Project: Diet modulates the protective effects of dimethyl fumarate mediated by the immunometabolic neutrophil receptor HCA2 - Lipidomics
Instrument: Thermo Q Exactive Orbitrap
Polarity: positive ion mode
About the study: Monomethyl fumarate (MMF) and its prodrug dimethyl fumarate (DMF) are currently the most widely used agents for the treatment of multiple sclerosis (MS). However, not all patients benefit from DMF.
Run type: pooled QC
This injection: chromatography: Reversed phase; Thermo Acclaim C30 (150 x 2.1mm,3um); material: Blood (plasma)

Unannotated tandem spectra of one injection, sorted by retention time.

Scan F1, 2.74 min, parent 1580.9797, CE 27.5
    120.4139: 166
    132.0586: 188
    166.4898: 188
    412.0623: 297
    483.2505: 1000
    484.2541: 411
    542.3258: 992
    543.3290: 459
    753.1205: 306
    878.5904: 365

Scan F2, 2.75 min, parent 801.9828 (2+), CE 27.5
    111.1885: 263
    112.6588: 287
    124.7927: 285
    133.0861: 1000
    182.0470: 406
    220.3525: 520
    226.4233: 444
    226.6058: 413
    309.2797: 460
    468.8766: 511
    483.2501: 866
    515.4819: 552
    684.9952: 670
    717.2322: 741
    722.3628: 676
    1446.5028: 629

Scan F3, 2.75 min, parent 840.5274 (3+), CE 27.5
    177.0268: 100
    177.1123: 294
    180.4059: 95
    182.1908: 106
    190.8812: 94
    213.6421: 107
    287.1494: 127
    307.2638: 250
    309.2784: 1000
    310.2819: 176
    338.5438: 137
    363.8637: 156
    416.3380: 148
    419.6402: 128
    435.4581: 141
    546.7483: 163
    1068.2457: 182
    1985.9506: 192

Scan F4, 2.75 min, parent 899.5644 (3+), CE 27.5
    243.1239: 89
    283.1765: 146
    307.2661: 121
    309.2798: 1000
    401.6519: 95
    435.4074: 100
    737.1898: 118
    741.4393: 106
    862.0014: 115
    1751.9739: 167

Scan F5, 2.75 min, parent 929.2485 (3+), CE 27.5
    296.2029: 155
    309.2801: 1000
    310.2837: 179
    369.4224: 183
    662.4337: 226
    841.4434: 203
    1302.0242: 231
    1624.5303: 192
    2237.4177: 256

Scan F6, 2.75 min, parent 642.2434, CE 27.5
    86.0966: 418
    89.0601: 283
    91.9521: 1000
    104.1070: 336
    203.0097: 708
    206.0561: 500
    246.9066: 432
    262.0822: 500
    305.9832: 429
    372.2574: 356
    420.8370: 412
    477.3380: 327
    533.1893: 347
    539.1456: 977

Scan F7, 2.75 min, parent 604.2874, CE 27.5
    82.0479: 62
    91.9482: 67
    91.9532: 165
    104.1074: 1000
    113.9484: 64
    401.7447: 88
    473.1985: 104
    502.2580: 91
    558.2887: 93

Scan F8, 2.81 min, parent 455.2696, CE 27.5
    57.0704: 27
    70.0654: 28
    85.0525: 255
    90.0377: 54
    91.9516: 29
    119.0738: 38
    120.0812: 312
    121.0892: 35
    135.0691: 11
    146.0604: 172
    151.0461: 14
    152.0535: 201
    161.0718: 51
    163.1124: 35
    175.0870: 63
    176.0948: 56
    186.0919: 41
    189.1027: 117
    203.1186: 547
    208.0853: 22
    219.0714: 28
    235.0907: 869
    236.0985: 782
    237.1064: 79
    292.1378: 25
    343.1488: 69
    398.2049: 11
    399.1575: 27
    399.2113: 1000
    425.4105: 13
    455.2713: 53

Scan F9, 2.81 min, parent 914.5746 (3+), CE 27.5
    225.4573: 49
    307.2649: 64
    309.2794: 1000
    310.2845: 134
    327.2034: 89
    371.2318: 73

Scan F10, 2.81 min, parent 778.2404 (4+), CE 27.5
    268.9265: 99
    309.2787: 1000
    310.2813: 106
    483.2980: 104
    589.1387: 113
    606.0162: 102
    736.5975: 111
    1537.2363: 140

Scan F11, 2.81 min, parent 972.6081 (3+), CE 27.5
    231.9985: 211
    235.1801: 187
    254.9001: 173
    309.2795: 1000
    369.7424: 218
    370.5796: 217
    587.5287: 241
    625.9368: 319
    1047.2925: 289
    1226.5067: 323
    1333.8721: 298
    1589.7772: 318

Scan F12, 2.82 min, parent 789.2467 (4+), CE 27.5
    243.3544: 83
    309.2792: 1000
    330.5827: 99
    530.6855: 105
    547.6042: 97
    637.7629: 124
    1185.2167: 134
    1276.9855: 137
    1352.9994: 149
    1491.2878: 114
    1597.3149: 138
    2007.5513: 128

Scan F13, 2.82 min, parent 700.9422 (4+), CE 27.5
    289.1171: 521
    309.2809: 1000
    777.1714: 786
    834.7472: 799

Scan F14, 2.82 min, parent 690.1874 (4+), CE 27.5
    222.3848: 270
    302.9501: 270
    309.2785: 1000
    383.3676: 281
    423.0045: 308
    923.2137: 450
    1061.1416: 468
    1188.3335: 422
    2040.3428: 452
    2296.1614: 479
    2625.1343: 481

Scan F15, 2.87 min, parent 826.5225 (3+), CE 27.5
    177.1122: 311
    191.6507: 67
    196.3699: 77
    221.1404: 77
    259.1606: 75
    277.8816: 86
    283.2639: 129
    309.2798: 1000
    310.2825: 249
    327.2029: 93
    427.5868: 85
    549.8112: 96
    685.9440: 107
    885.9681: 102
    1096.2837: 112
    1440.0828: 115
    1726.4595: 120
    1780.2372: 128

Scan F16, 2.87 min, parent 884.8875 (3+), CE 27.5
    191.4718: 40
    283.1759: 86
    283.2644: 52
    309.2797: 1000
    310.2830: 133
    327.2023: 67
    388.6407: 47
    459.2532: 91
    518.3231: 116
    711.4499: 52
    934.7540: 53
    1080.6038: 59

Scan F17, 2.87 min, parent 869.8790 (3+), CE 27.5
    198.4546: 35
    221.1388: 43
    239.1483: 43
    256.3261: 38
    259.7346: 33
    283.1760: 87
    287.1496: 60
    292.1271: 38
    295.9094: 45
    307.2647: 98
    309.2793: 1000
    310.2831: 154
    327.1985: 57
    371.2306: 64
    415.2550: 66
    457.9397: 42
    463.2544: 46
    784.8946: 50
    1757.2367: 64
    2161.7104: 57
    2533.3455: 72

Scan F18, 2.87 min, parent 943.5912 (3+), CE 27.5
    283.1748: 64
    309.2798: 1000
    310.2822: 136
    371.2268: 109
    377.8861: 63
    441.6837: 72
    707.5154: 98
    754.1641: 87
    810.4713: 73
    2010.7085: 93
    2558.5422: 96

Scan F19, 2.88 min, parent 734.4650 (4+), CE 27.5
    217.0345: 105
    259.1922: 109
    283.2639: 133
    309.2793: 1000
    328.7995: 126
    395.1428: 137
    412.4349: 131
    477.5248: 142
    645.0621: 145
    798.5345: 183

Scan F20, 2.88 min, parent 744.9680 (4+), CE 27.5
    214.0447: 136
    309.2796: 1000
    401.2636: 203
    578.3930: 202
    1827.4147: 255
    2599.1450: 251
    2734.3623: 270
    2882.6047: 353

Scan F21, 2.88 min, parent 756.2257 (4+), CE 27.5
    309.2789: 1000
    310.2835: 232
    322.9159: 90
    458.5535: 89
    460.2070: 92
    466.4867: 95
    538.5991: 87
    562.9015: 91

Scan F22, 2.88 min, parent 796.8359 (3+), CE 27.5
    177.1133: 202
    200.7596: 69
    283.2647: 102
    309.2796: 1000
    310.2840: 160
    565.8285: 107
    597.3498: 121
    984.0576: 116
    1062.6384: 110
    1272.4342: 106
    1480.7924: 108
    2335.2551: 158

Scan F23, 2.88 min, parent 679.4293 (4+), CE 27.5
    266.9323: 417
    283.6472: 439
    309.2791: 1000
    528.4324: 743
    753.9692: 703
    1065.5161: 686
    1769.5779: 930
    2693.4360: 879

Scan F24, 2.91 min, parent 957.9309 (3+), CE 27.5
    221.1399: 48
    239.1498: 44
    283.1739: 52
    307.2644: 107
    309.2794: 1000
    310.2834: 116
    362.2403: 60
    371.2305: 75
    400.3908: 47
    655.7918: 56
    688.3560: 65
    888.8268: 56
    1291.6115: 65
    1484.4738: 71

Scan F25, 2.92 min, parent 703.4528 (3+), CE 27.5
    170.9837: 187
    174.0557: 177
    177.1119: 433
    286.9517: 221
    293.0261: 228
    307.2641: 924
    308.2666: 462
    309.2801: 1000
    325.2755: 262
    581.4161: 290
    804.3749: 310
    1056.8521: 306

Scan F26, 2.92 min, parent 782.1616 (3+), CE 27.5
    177.1127: 459
    182.9613: 113
    206.7626: 132
    283.2643: 200
    307.2643: 226
    309.2813: 1000
    327.2017: 205
    328.3429: 194
    364.0947: 157
    371.2314: 153
    390.2836: 175
    594.9575: 194
    1425.1873: 250
    1519.6520: 221
    2136.3684: 228

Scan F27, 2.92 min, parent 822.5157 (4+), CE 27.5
    226.6053: 149
    305.8204: 131
    309.2787: 1000
    310.2829: 262
    320.8227: 184
    323.0886: 130
    327.2020: 167
    412.7006: 180
    574.2231: 169
    966.6021: 203
    1268.6182: 219
    2204.6663: 193

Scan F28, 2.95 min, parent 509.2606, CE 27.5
    91.9510: 89
    104.1073: 696
    105.1111: 156
    146.9822: 245
    184.0739: 1000
    185.0772: 240
    356.2647: 44
    434.0680: 59
    491.3342: 58
    509.2665: 378

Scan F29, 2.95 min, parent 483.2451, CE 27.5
    91.9523: 1000
    104.1072: 553
    184.0735: 379
    253.8319: 386
    483.2491: 839

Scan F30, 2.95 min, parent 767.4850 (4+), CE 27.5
    243.1220: 51
    247.8858: 60
    283.1733: 74
    309.2799: 1000
    310.2839: 213
    417.9406: 70
    458.7076: 73
    602.4467: 72
    730.4930: 78
    894.2025: 80
    1370.9750: 88
    2655.6575: 102

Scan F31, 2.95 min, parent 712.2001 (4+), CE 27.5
    214.8831: 135
    216.7980: 138
    219.5489: 177
    227.1552: 160
    239.2946: 146
    283.2630: 208
    309.2791: 1000
    318.9905: 179
    336.4814: 178
    518.3223: 310
    836.0740: 236
    1519.6664: 248
    2219.6558: 245
    2712.4609: 261

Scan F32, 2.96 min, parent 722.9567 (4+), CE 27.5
    283.2638: 146
    300.4734: 134
    309.2798: 1000
    310.2818: 223
    519.3251: 170
    616.7519: 151
    896.5252: 176
    1517.5135: 192

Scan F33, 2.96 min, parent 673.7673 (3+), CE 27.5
    155.3273: 243
    173.2632: 236
    177.1127: 320
    199.8133: 260
    239.4032: 364
    307.2646: 1000
    528.9347: 384
    1037.8176: 410
    1392.4506: 471

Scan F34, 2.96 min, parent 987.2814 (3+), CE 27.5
    240.5889: 106
    307.2762: 115
    309.2785: 1000
    310.2838: 167
    498.6008: 155
    1102.6813: 136
    1670.1141: 148
    1886.2252: 169
    1988.0518: 146
    2007.6904: 176

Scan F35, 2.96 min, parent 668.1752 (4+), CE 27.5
    203.0057: 326
    212.3833: 314
    284.4200: 323
    287.5062: 337
    307.2639: 1000
    333.7623: 375
    369.2110: 424
    527.9401: 392
    543.1346: 366
    565.1667: 399
    634.4603: 379
    2373.9846: 482
    2656.6721: 496

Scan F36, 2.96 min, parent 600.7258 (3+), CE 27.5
    137.0196: 393
    139.9857: 451
    146.9821: 450
    161.6507: 513
    312.2056: 752
    361.1845: 842
    425.9374: 593
    459.2513: 1000
    491.1345: 578
    518.3234: 747
    544.2502: 688
    695.3856: 663
    728.7924: 701

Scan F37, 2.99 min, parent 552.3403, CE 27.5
    86.0969: 774
    91.9521: 562
    91.9910: 171
    146.9826: 1000
    314.2467: 188
    347.3382: 512
    493.3111: 608
    552.3456: 774

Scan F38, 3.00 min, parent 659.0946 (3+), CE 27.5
    177.1125: 453
    233.5188: 383
    263.3451: 350
    307.2634: 490
    309.2788: 1000
    314.3784: 431
    327.4056: 376
    408.6650: 455
    459.5213: 422
    501.4179: 656
    1152.5566: 549
    1610.9065: 655

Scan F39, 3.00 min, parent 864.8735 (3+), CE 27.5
    184.0744: 162
    275.1051: 83
    309.2797: 1000
    310.2845: 118
    316.4709: 91
    701.2513: 100
    897.0530: 117
    1046.4335: 101
    2158.3005: 127

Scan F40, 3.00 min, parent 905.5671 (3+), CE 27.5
    222.5355: 275
    283.2644: 1000
    309.2805: 743
    452.6407: 415
    510.6486: 450
    596.1851: 365
    643.9775: 399
    2536.2217: 484
